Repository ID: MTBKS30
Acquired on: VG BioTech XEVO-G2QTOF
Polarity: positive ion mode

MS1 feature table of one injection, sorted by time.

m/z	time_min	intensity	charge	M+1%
501.188	6.85	1.1e2	-	-
251.136	6.86	4.2e2	-	-
510.177	6.86	3.4e2	-	-
422.241	6.86	1.6e2	-	-
128.948	6.86	1.5e2	-	-
135.114	6.86	1.4e2	-	-
249.124	6.86	1.1e2	-	-
171.145	6.86	1.5e2	-	-
109.102	6.86	1.4e2	-	-
251.140	6.87	3.3e2	-	-
648.206	6.87	1.7e2	-	-
182.987	6.87	1.4e2	-	-
183.136	6.87	1.4e2	-	-
163.041	6.87	1.3e2	-	-
160.094	6.87	1.3e2	-	-
112.520	6.87	1.7e2	-	-
195.992	6.87	1.3e2	-	-
158.957	6.88	3.2e2	-	-
634.305	6.88	1.1e2	-	-
141.983	6.88	1.8e2	-	-
130.967	6.88	2.0e2	-	-
618.312	6.88	1.8e2	-	-
668.245	6.88	1.2e2	-	-
110.022	6.89	2.6e2	-	-
295.220	6.89	2.1e2	-	-
175.143	6.89	1.4e2	-	-
186.957	6.89	1.7e2	-	-
127.037	6.89	1.5e2	-	-
130.045	6.89	1.4e2	-	-
156.988	6.89	1.4e2	-	-
668.222	6.89	1.4e2	-	-
193.158	6.90	2.8e2	-	-
158.003	6.90	2.1e2	-	-
625.154	6.90	1.4e2	-	-
690.376	6.90	1.3e2	-	-
95.083	6.90	1.3e2	-	-
653.333	6.90	2.9e2	1	58
176.094	6.90	1.9e2	-	-
224.163	6.90	1.6e2	-	-
229.195	6.90	1.4e2	-	-
672.361	6.91	3.7e2	-	-
224.168	6.91	3.0e2	-	-
535.215	6.91	2.1e2	-	-
525.236	6.91	1.5e2	-	-
309.226	6.91	1.4e2	-	-
182.983	6.91	1.1e2	-	-
405.281	6.91	3.6e2	1	41
442.303	6.91	2.4e2	-	-
148.059	6.91	1.6e2	-	-
604.209	6.91	1.4e2	-	-
171.149	6.91	1.2e2	-	-
532.321	6.91	1.1e2	-	-
630.287	6.92	2.8e2	-	-
111.520	6.92	2.3e2	-	-
211.169	6.92	2.9e2	-	-
175.148	6.92	2.5e2	-	-
181.119	6.92	2.5e2	-	-
217.194	6.92	2.1e2	-	-
295.227	6.92	1.8e2	-	-
165.982	6.92	1.7e2	-	-
149.134	6.92	1.4e2	-	-
579.184	6.92	1.3e2	-	-
182.962	6.92	1.3e2	-	-
109.101	6.92	1.2e2	-	-
139.992	6.92	1.1e2	-	-
543.228	6.93	2.8e2	-	-
130.965	6.93	1.7e2	-	-
455.277	6.93	1.7e2	-	-
648.208	6.93	1.6e2	-	-
186.980	6.93	1.4e2	-	-
123.114	6.93	1.2e2	-	-
110.020	6.94	2.9e2	-	-
527.211	6.94	1.2e2	-	-
186.954	6.94	1.1e2	-	-
690.373	6.94	2.5e2	-	-
113.016	6.94	2.0e2	-	-
190.962	6.94	1.3e2	-	-
112.519	6.94	1.2e2	-	-
140.996	6.94	2.4e2	-	-
176.090	6.94	1.4e2	-	-
169.123	6.94	1.2e2	-	-
159.157	6.94	1.1e2	-	-
511.208	6.95	1.3e2	-	-
130.047	6.95	1.2e2	-	-
153.129	6.95	2.1e2	-	-
293.210	6.95	1.6e2	-	-
534.240	6.95	1.3e2	-	-
163.039	6.96	3.4e2	-	-
587.202	6.96	2.8e2	-	-
543.217	6.96	2.2e2	-	-
121.063	6.96	2.2e2	-	-
130.051	6.96	1.6e2	-	-
171.146	6.96	1.5e2	-	-
253.220	6.96	1.4e2	-	-
130.969	6.96	1.9e2	-	-
142.122	6.96	1.6e2	-	-
90.505	6.96	3.5e2	-	-
199.170	6.96	1.7e2	-	-
169.974	6.96	1.6e2	-	-
149.933	6.96	1.4e2	-	-
